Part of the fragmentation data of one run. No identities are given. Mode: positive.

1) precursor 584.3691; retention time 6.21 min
107.0877   0.05
149.0255   0.04
153.0561   0.04
239.1244   0.05
325.1569   0.04
367.1927   0.09
369.2048   0.06
425.2665   0.11
426.3738   0.06
479.2401   0.07
481.2585   0.13
482.2499   0.07
518.3004   0.04
525.2847   1.00
526.2922   0.37
527.2899   0.12
528.2839   0.04
544.3682   0.05

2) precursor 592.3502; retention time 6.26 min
104.1079   0.43
123.0796   0.13
207.0601   0.11
307.0569   0.12
308.0271   0.11
314.2510   0.11
317.1505   0.11
325.1571   0.12
369.1949   0.16
381.2259   0.11
387.2898   0.34
459.2429   0.12
469.7166   0.13
489.2325   0.17
507.2576   0.26
508.2626   0.18
533.2668   1.00
534.2704   0.45

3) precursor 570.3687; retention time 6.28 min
104.1065   0.64
125.0013   0.13
146.9822   0.17
158.1027   0.09
173.1406   0.09
184.0731   1.00
213.1699   0.09
215.1795   0.09
242.0408   0.09
260.0854   0.10
295.2462   0.09
363.2923   0.11
387.2867   0.14
421.9640   0.10
509.2660   0.38
510.2724   0.15
511.2570   0.16
552.3549   0.15

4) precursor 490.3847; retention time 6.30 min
104.1069   1.00
132.1020   0.23
151.1686   0.14
159.1201   0.18
177.1675   0.18
248.9794   0.17
282.1269   0.19
301.0739   0.14
310.9116   0.14
314.9885   0.21
319.1132   0.14
329.1487   0.21
340.0696   0.14
344.8573   0.14
401.3002   0.18
433.2971   0.31
435.3543   0.14
444.3865   0.14

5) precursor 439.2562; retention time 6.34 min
109.0260   0.63
148.0818   0.61
165.1252   0.55
167.0720   0.56
183.0430   0.64
243.1309   0.72
253.0878   0.59
262.8460   0.59
266.2822   0.90
267.2849   0.52
273.1406   0.82
283.1070   0.58
291.9005   0.61
293.1395   0.52
364.2572   1.00
381.2291   0.55
437.2471   0.68
437.2787   0.62

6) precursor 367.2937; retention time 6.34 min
91.0568   0.28
95.0869   0.38
105.0687   0.40
109.1009   0.34
123.0793   0.45
153.1274   0.34
179.1430   1.00
193.1559   0.26
209.1546   0.27
221.1922   0.32
237.1066   0.26
251.2066   0.25
275.1969   0.25
293.2148   0.35
293.3270   0.25
303.2703   0.24
322.2893   0.25
349.2747   0.45

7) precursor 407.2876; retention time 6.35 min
97.0654   0.18
105.0707   0.18
112.9952   0.22
146.9843   0.18
178.0957   0.20
180.9274   0.19
194.1128   0.21
213.0417   0.16
218.0789   0.18
237.1223   0.16
265.1451   0.18
291.2209   0.16
327.2917   0.19
341.0316   0.22
350.2777   0.18
389.2664   1.00
390.2667   0.43
391.2809   0.17

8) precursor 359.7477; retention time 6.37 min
112.9910   0.34
136.9310   1.00
140.0305   0.32
141.1609   0.33
167.0540   0.34
183.9812   0.34
208.0058   0.37
228.9789   0.32
231.1111   0.32
241.7225   0.33
244.0238   0.32
260.7410   0.33
261.1604   0.92
270.1642   0.63
273.1129   0.50
279.1711   0.34
287.0451   0.36
314.0671   0.57

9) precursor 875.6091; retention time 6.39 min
124.0796   0.05
142.0255   0.04
155.0125   0.04
266.2882   0.05
284.2937   0.14
285.3011   0.04
355.1859   0.04
364.2570   0.04
420.2862   0.11
421.2880   0.04
438.2997   1.00
439.2398   0.05
439.3022   0.29
440.3123   0.06
441.3127   0.04
538.2664   0.04
585.3283   0.04
630.2717   0.05

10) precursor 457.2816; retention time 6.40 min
145.9963   0.03
176.9946   0.12
266.2858   0.09
284.2917   0.04
399.2299   0.07
417.2379   1.00
418.2439   0.04
451.2294   0.03

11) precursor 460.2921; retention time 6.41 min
120.9669   0.07
145.9974   0.14
176.9936   0.63
178.9945   0.06
195.0018   0.10
214.9197   0.06
265.1811   0.05
267.2886   0.11
284.9723   0.07
312.1061   0.06
313.8419   0.06
319.2671   0.05
337.2710   0.28
338.2718   0.05
368.2320   0.07
399.2313   0.09
417.2403   1.00
418.2477   0.19

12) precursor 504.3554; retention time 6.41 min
104.1087   0.26
105.1158   0.08
115.0417   0.09
176.9982   0.12
195.0040   0.15
254.0992   0.08
269.0369   0.13
295.1914   0.08
297.1024   0.09
347.9171   0.09
353.8218   0.08
402.2619   0.09
431.2783   0.08
443.2601   0.09
445.2695   1.00
446.2756   0.60
447.2704   0.18
447.5095   0.10

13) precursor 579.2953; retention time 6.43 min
115.0366   0.05
212.9869   0.06
230.9926   0.10
232.9909   0.04
249.0069   0.11
286.0078   0.03
316.1552   0.03
319.2342   0.03
330.9240   0.03
341.0528   0.08
349.2805   0.03
353.2662   1.00
354.2702   0.29
355.2728   0.07
395.2842   0.05
445.2933   0.04
457.2253   0.04
577.3932   0.03

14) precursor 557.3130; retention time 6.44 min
95.0857   0.09
109.1008   0.20
123.1172   0.13
127.0404   0.06
137.1337   0.10
139.1466   0.10
191.0015   0.12
221.2298   0.13
239.2375   0.77
240.2375   0.17
257.2483   0.09
258.2530   0.09
275.2618   0.09
313.2733   1.00
314.2767   0.30
314.3318   0.07
331.2824   0.07
332.2774   0.09

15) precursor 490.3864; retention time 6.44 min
104.1067   1.00
105.1138   0.18
113.9748   0.16
132.1027   0.61
133.1022   0.32
136.9300   0.15
176.0039   0.15
177.0854   0.16
178.1171   0.22
211.0943   0.16
325.2108   0.17
357.0747   0.15
357.2063   0.16
395.1982   0.17
405.3050   0.14
429.3419   0.15
431.2517   0.17
446.3775   0.16

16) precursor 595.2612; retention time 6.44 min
184.0726   0.53
207.9986   1.00
212.9751   0.31
242.9899   0.31
246.9626   0.46
264.9684   0.61
282.9778   0.98
300.9978   0.68
331.2182   0.38
341.0372   0.35
357.0154   0.40
369.2279   0.90
375.0197   0.39
388.2753   0.32
522.2634   0.32
535.2195   0.33
535.2576   0.40
580.2391   0.34

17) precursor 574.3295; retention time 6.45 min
95.0886   0.17
96.0915   0.16
143.0875   0.18
147.1172   0.23
152.0508   0.18
184.0726   0.57
210.1845   0.17
225.1179   0.20
239.2375   0.28
296.1323   0.19
307.2067   0.17
314.2887   0.18
327.1698   0.30
367.9683   0.16
389.3072   1.00
390.3065   0.30
391.3036   0.16
469.2507   0.17

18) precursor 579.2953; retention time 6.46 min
115.0367   0.10
149.0186   0.10
175.1495   0.07
212.9802   0.10
230.9915   0.10
249.0032   0.20
251.0027   0.08
323.0322   0.07
341.0787   0.11
353.2666   1.00
354.2695   0.26
354.3098   0.07
355.2819   0.10
383.2643   0.07
395.2748   0.07
428.0767   0.08
576.3798   0.21
577.3901   0.26

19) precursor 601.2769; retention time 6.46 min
184.0758   0.54
225.0372   0.52
250.0325   0.51
253.1481   0.66
301.2224   0.64
313.2696   0.58
363.2511   0.61
374.9489   0.57
393.2440   0.67
395.2356   0.52
401.1567   0.52
471.8190   0.70
474.1346   0.67
489.2291   0.70
511.2564   0.58
585.9045   0.62
599.2705   1.00
599.3582   0.56

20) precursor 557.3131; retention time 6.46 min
95.0855   0.16
97.0988   0.10
109.0303   0.13
109.1010   0.33
110.0363   0.10
127.0372   0.16
131.1174   0.12
137.1333   0.24
139.1476   0.10
165.1688   0.11
209.1182   0.09
239.2388   0.73
240.2429   0.19
257.2472   0.17
313.2744   1.00
314.2785   0.36
331.2867   0.13
445.9359   0.10

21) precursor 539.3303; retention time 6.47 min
109.0635   0.19
109.1030   0.20
147.0158   0.20
185.0789   0.20
193.0856   0.18
225.1029   0.15
236.1363   0.18
239.1182   0.19
339.1901   0.23
361.1740   0.17
394.0732   0.18
414.1388   0.24
433.3261   0.15
439.9590   0.17
449.3001   0.15
536.4112   0.19
537.3168   0.20
539.3238   1.00

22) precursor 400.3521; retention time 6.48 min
82.0261   0.38
95.0873   0.34
105.0688   0.36
109.0997   0.41
143.0870   0.32
144.1014   0.47
159.1201   0.36
187.1505   0.31
219.2121   0.41
237.0823   0.31
239.2406   1.00
257.2526   0.32
263.1690   0.37
283.2680   0.34
342.2752   0.46
356.1689   0.31
367.1822   0.37
373.1771   0.86

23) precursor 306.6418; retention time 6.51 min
107.0861   0.19
118.9200   0.17
121.1016   0.43
136.9327   1.00
137.1327   0.13
154.9413   0.30
170.0228   0.13
172.9530   0.15
192.9562   0.22
202.0478   0.13
205.0632   0.14
210.9686   0.79
213.9805   0.19
246.9956   0.19
265.1137   0.19
291.1704   0.14
296.0605   0.14
299.1435   0.14

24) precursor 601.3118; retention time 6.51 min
104.1062   0.63
147.1149   0.60
207.9918   0.65
233.0245   0.78
260.0533   0.73
329.2538   0.70
334.0414   0.66
334.1105   0.64
371.2222   0.73
372.2333   0.69
376.2490   0.64
425.2648   1.00
426.2663   0.83
482.6709   0.70
511.2751   0.72
523.1840   0.62
524.2211   0.65
584.3116   0.78

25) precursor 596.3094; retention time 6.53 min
104.1069   0.08
105.0689   0.07
120.9655   0.10
195.0104   0.11
207.9973   0.21
290.2238   0.07
389.3090   0.21
390.3095   0.18
397.1651   0.07
429.3011   0.17
491.2610   0.33
492.2547   0.09
507.2040   0.07
508.2447   0.07
509.2641   1.00
510.2715   0.44
511.2732   0.10
535.2831   0.10

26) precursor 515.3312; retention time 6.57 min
107.9690   0.33
109.0636   0.42
140.0708   0.38
145.0990   0.31
173.0777   0.47
184.0732   0.43
203.0525   1.00
238.0824   0.38
286.9578   0.36
294.0128   0.39
299.1228   0.38
300.9222   0.34
311.1962   0.34
319.1810   0.32
345.2087   0.34
354.1775   0.46
391.1869   0.34
391.2538   0.36

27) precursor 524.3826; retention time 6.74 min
133.0870   0.06
151.1150   0.07
166.0655   0.05
184.0737   1.00
185.0762   0.13
186.0795   0.06
258.1122   0.06
293.1367   0.06
341.3083   0.11
342.3014   0.08
372.1953   0.06
392.8264   0.06
421.2204   0.07
423.1710   0.06
447.3076   0.07
493.3410   0.06
500.7683   0.08
506.3686   0.06

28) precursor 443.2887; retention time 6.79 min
121.1003   0.84
148.9914   0.69
151.0194   0.61
169.1259   0.86
184.0812   0.74
189.0173   1.00
223.0890   0.78
260.1654   0.69
270.3130   0.71
315.1262   0.58
318.1450   0.64
333.1977   0.94
354.8667   0.58
376.8782   0.65
386.1646   0.69
402.0740   0.66
405.1245   0.60
409.3293   0.60

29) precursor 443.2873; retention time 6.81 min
107.0855   0.52
183.0294   0.45
186.0736   0.51
189.0171   0.73
203.1011   0.43
211.0825   0.44
226.0293   0.44
245.1466   1.00
261.9561   0.44
295.0848   0.42
297.1464   0.43
314.1269   0.44
317.1216   0.46
342.0870   0.49
354.8888   0.52
369.2401   0.45
381.0969   0.45
419.1844   0.50

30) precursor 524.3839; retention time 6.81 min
104.1073   0.33
125.0011   0.06
184.0737   1.00
185.0750   0.07
258.1090   0.03
341.3045   0.10
506.3596   0.06

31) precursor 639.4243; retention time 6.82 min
121.0609   0.32
135.0060   0.25
169.0533   0.25
171.1167   0.26
184.0717   1.00
193.0854   0.26
195.0983   0.27
221.1164   0.29
221.1608   0.26
270.3258   0.32
292.1181   0.26
310.9359   0.22
386.8958   0.24
397.2357   0.22
447.2855   0.22
453.0322   0.27
465.0776   0.27
571.7699   0.26

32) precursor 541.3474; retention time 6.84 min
107.9667   0.72
113.0903   0.97
121.1047   0.91
195.1039   0.85
200.9541   0.75
209.1123   0.88
255.1117   0.83
270.3116   0.72
293.0508   0.97
299.1567   0.87
357.2096   0.75
371.1742   0.81
383.1548   0.68
401.2280   0.77
424.4810   1.00
438.1237   0.84
451.4901   0.90
539.2675   0.97

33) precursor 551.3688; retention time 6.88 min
153.0538   0.46
165.0283   0.45
247.1210   0.46
326.9359   0.53
339.2079   0.42
341.3000   0.42
350.8222   0.44
365.3010   0.54
372.9480   0.42
439.2208   0.47
442.4884   0.45
454.8308   0.45
461.2660   0.69
461.3221   0.62
462.2758   1.00
482.2687   0.48
489.2735   0.47
506.2876   0.44

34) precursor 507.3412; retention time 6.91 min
109.0699   0.66
124.0508   0.73
137.1351   0.72
149.0135   0.76
156.0723   0.70
184.0787   0.66
218.9178   0.76
222.9050   0.72
289.0351   0.78
291.2317   0.76
328.8640   0.88
330.8954   0.67
348.2217   0.78
376.8517   1.00
403.9883   0.96
404.8007   0.70
408.2917   0.67
445.2476   0.73

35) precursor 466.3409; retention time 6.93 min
98.9868   0.03
155.0112   0.08
198.0528   0.03
198.9682   0.03
268.3018   0.03
294.3172   1.00
295.3183   0.25
312.3260   0.39
313.3283   0.06
352.8834   0.03
375.2863   0.03
392.2934   0.08
393.2977   0.04
448.3216   0.06
463.2942   0.05
464.3096   0.06

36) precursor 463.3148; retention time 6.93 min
95.0896   0.03
155.0109   0.08
281.1324   0.03
294.3170   1.00
295.3214   0.07
312.3294   0.21
392.2996   0.04
448.3139   0.06

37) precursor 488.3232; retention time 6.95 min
120.9671   0.07
145.9991   0.12
163.0709   0.05
176.9927   0.64
190.9432   0.05
192.9588   0.04
195.0005   0.15
210.8981   0.04
365.3026   0.17
427.2611   0.13
445.2702   1.00
445.3360   0.04
446.2723   0.27
448.2849   0.04
471.3110   0.07
472.3052   0.04
479.2379   0.04
486.2545   0.04

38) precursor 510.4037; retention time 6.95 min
104.1076   1.00
105.1103   0.15
113.1351   0.06
124.9989   0.25
167.9802   0.15
184.0736   0.38
184.1058   0.06
185.0838   0.09
190.9680   0.06
207.1061   0.06
265.1263   0.07
265.1522   0.06
338.8932   0.06
366.8168   0.06
449.2427   0.35
450.2470   0.13
507.3257   0.06
508.3348   0.09

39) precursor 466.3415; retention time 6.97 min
155.0114   0.07
294.3161   1.00
295.3190   0.21
296.3223   0.03
312.3264   0.25
313.3310   0.04
392.2917   0.07
448.3215   0.03

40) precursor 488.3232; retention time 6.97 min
120.9704   0.14
122.9714   0.09
146.0002   0.19
163.1215   0.09
176.9923   0.90
195.0034   0.20
197.0522   0.09
252.9173   0.09
303.1947   0.09
365.3075   0.14
419.1723   0.09
426.8633   0.09
427.2529   0.17
428.2624   0.13
431.2824   0.09
445.2693   1.00
446.2718   0.48
471.2922   0.12

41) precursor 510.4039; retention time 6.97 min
90.9856   0.06
104.1076   1.00
104.1326   0.06
105.1104   0.23
110.1053   0.06
121.1005   0.06
125.0027   0.32
184.0730   0.51
185.0804   0.06
207.0658   0.05
240.0981   0.05
292.9083   0.05
425.2571   0.05
449.2416   0.14
459.1618   0.08
492.3801   0.05
507.3244   0.07
508.2868   0.09

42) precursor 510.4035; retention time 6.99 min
104.1076   1.00
105.1055   0.16
107.9663   0.09
124.9389   0.07
124.9987   0.22
155.0024   0.08
157.1006   0.09
166.0621   0.08
167.9788   0.14
181.0279   0.08
184.0725   0.33
207.1315   0.07
208.0978   0.07
260.9010   0.10
293.1295   0.07
310.1366   0.08
416.8568   0.08
507.3198   0.11

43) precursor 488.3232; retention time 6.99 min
107.0857   0.08
120.9654   0.29
155.0941   0.09
176.9913   0.40
220.9480   0.12
249.1271   0.08
263.0915   0.09
266.9699   0.11
272.9633   0.10
310.0070   0.11
332.8782   0.09
351.0829   0.15
391.0607   0.08
427.2629   0.13
445.2686   1.00
446.2722   0.24
447.2789   0.20
471.2875   0.10

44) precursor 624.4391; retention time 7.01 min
140.9600   0.12
184.0744   1.00
185.0741   0.33
186.0739   0.09
209.0866   0.09
278.1233   0.10
285.9438   0.09
325.2346   0.77
326.2364   0.12
334.2412   0.09
337.1838   0.09
354.1735   0.10
390.9545   0.10
464.3702   0.11
470.1951   0.09
510.2940   0.15
516.1595   0.12
622.0327   0.13

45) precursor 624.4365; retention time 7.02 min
184.0742   1.00
186.0766   0.11
224.1003   0.12
267.1290   0.16
284.9117   0.14
288.9197   0.10
322.2066   0.13
325.2383   0.34
353.1444   0.10
367.1060   0.11
399.2577   0.12
421.1546   0.13
445.3185   0.11
449.3129   0.11
493.8135   0.11
499.1525   0.13
546.1018   0.11
569.3152   0.14

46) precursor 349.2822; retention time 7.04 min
109.0650   0.06
123.0811   0.15
131.0887   0.04
135.0819   0.03
179.1434   1.00
180.1467   0.18
293.2183   0.04
301.1625   0.04

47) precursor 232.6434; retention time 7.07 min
130.9991   0.14
131.0834   0.12
137.0536   0.17
138.9613   0.14
159.1228   0.14
170.9609   0.14
175.0893   0.13
179.1426   0.23
184.0921   0.39
184.1786   0.16
187.0962   0.14
191.1043   0.12
193.0976   1.00
194.9181   0.13
209.0926   0.17
211.2044   0.15
212.1280   0.16
221.1228   0.13

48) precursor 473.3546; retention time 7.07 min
98.9728   0.90
203.0590   0.69
205.1687   0.57
209.0840   0.63
245.1478   1.00
259.1267   0.74
261.1778   0.74
311.8918   0.72
341.0249   0.78
359.1538   0.54
371.2621   0.82
375.2462   0.54
381.1638   0.57
406.2514   0.99
408.2354   0.85
414.2406   0.65
417.2637   0.66
457.2237   0.62

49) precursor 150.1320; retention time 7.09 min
106.0654   0.04
118.0654   0.03
120.0811   0.28
134.0975   0.53
135.1049   1.00
136.1071   0.12

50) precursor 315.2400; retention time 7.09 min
91.0551   0.30
95.0875   0.20
105.0697   0.47
107.0855   0.25
117.0702   1.00
119.0870   0.32
129.0700   0.37
131.0860   0.85
133.1023   0.27
143.0867   0.19
145.1018   0.45
146.1075   0.19
159.1173   0.20
161.0983   0.22
169.0984   0.23
171.1181   0.25
173.1338   0.33
199.1535   0.20

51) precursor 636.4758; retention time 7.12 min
184.0736   1.00
185.0760   0.19
243.9465   0.07
262.9207   0.07
285.9846   0.10
302.0973   0.08
303.1810   0.12
305.1420   0.08
305.1767   0.07
306.1773   0.07
331.2333   0.07
356.2246   0.07
370.9025   0.07
457.2706   0.08
499.1752   0.07
506.2655   0.08
514.7866   0.10
578.4385   0.09

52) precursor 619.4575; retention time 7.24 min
179.1040   0.97
184.0710   0.90
249.1649   0.80
253.1610   0.70
288.9165   0.72
295.1715   0.98
309.1948   0.69
333.2016   0.66
361.2083   0.84
375.1612   0.72
380.8567   0.70
385.1800   0.66
399.2579   0.85
447.0969   0.97
484.8112   0.70
515.7892   0.77
616.8686   0.93
617.3778   1.00

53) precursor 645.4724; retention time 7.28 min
104.1069   1.00
105.1117   0.26
132.1038   0.68
183.0674   0.16
184.0746   0.36
207.1832   0.21
386.9043   0.17
402.2498   0.17
403.9280   0.23
419.0866   0.19
464.3533   0.19
516.8292   0.17
531.1148   0.34
565.1943   0.20
575.8325   0.19
617.1404   0.19
627.4317   0.21
643.2982   0.22

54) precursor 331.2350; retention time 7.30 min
92.0612   0.18
105.0718   0.28
107.0492   1.00
115.0542   0.18
117.0714   0.46
119.0856   0.62
131.0832   0.16
133.1011   0.31
135.0848   0.17
142.0751   0.17
143.0827   0.21
145.0995   0.21
147.0800   0.26
157.1025   0.35
161.0997   0.45
169.1026   0.37
173.0985   0.24
299.9003   0.17

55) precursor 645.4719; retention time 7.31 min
104.1083   0.39
132.1039   0.45
184.0676   0.40
193.0966   0.53
260.9460   0.50
288.9399   0.53
314.3000   0.45
315.1191   0.41
329.2101   0.50
337.1216   0.39
353.2043   1.00
354.2126   0.92
364.2402   0.37
385.8478   0.52
409.2286   0.40
564.7350   0.45
591.5444   0.56
641.4516   0.39

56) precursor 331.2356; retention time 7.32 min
91.0549   0.42
105.0686   0.57
107.0508   0.58
109.0628   0.28
115.0573   0.23
117.0692   0.26
119.0868   1.00
127.0618   0.27
129.0691   0.45
131.0869   0.43
133.0670   0.32
133.1024   0.86
144.0881   0.37
147.0812   0.31
161.0962   0.61
163.1097   0.23
166.0780   0.35
171.0851   0.31

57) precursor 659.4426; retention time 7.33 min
123.0861   0.09
184.0758   0.08
253.1133   0.06
303.8983   0.08
310.9221   0.06
317.2070   0.06
321.1286   0.06
329.2067   0.28
330.2105   0.06
353.2081   1.00
354.2122   0.22
354.3008   0.06
355.2137   0.18
355.2492   0.06
377.2646   0.06
422.7774   0.06
426.1601   0.06
530.7843   0.07

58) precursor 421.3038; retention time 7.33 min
109.1009   0.31
112.9905   0.23
131.0005   0.24
131.0853   0.33
132.0969   0.18
134.9942   0.17
136.0418   0.19
142.0514   0.18
145.0941   0.17
149.0127   0.66
165.0256   0.23
184.0969   0.19
201.1680   0.18
221.1286   0.17
367.1980   0.30
369.2023   0.22
403.2831   1.00
404.2813   0.52

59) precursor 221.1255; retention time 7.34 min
91.0582   0.25
101.0527   0.19
105.0710   0.20
112.9910   0.34
115.0508   0.20
117.0736   0.30
119.0854   0.20
128.0633   0.40
129.0700   0.26
130.0766   0.19
131.0014   1.00
131.0883   0.30
132.0072   0.35
139.0074   0.27
149.0155   0.41
157.0211   0.21
167.0240   0.25
185.1387   0.23

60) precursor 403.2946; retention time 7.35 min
117.0704   0.50
121.1015   0.76
131.0873   1.00
133.1007   0.70
143.0874   0.52
145.1013   0.45
147.1181   0.55
159.1176   0.42
161.1313   0.58
169.0999   0.50
171.1176   0.83
173.1347   0.46
175.1494   0.52
199.1496   0.43
213.1595   0.42
269.2285   0.45
293.2264   0.45
311.2378   0.63

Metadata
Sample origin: Acropora yongei
Acquired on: maXis
Study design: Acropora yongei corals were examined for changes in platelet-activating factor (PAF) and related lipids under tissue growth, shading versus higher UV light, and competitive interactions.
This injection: method: C18 UPLC, positive ESI, maXis Q-TOF; material: coral tissue extract; extract: 70% methanol
Title: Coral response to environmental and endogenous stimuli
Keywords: coral, bleaching, growth, ontogeny
MassIVE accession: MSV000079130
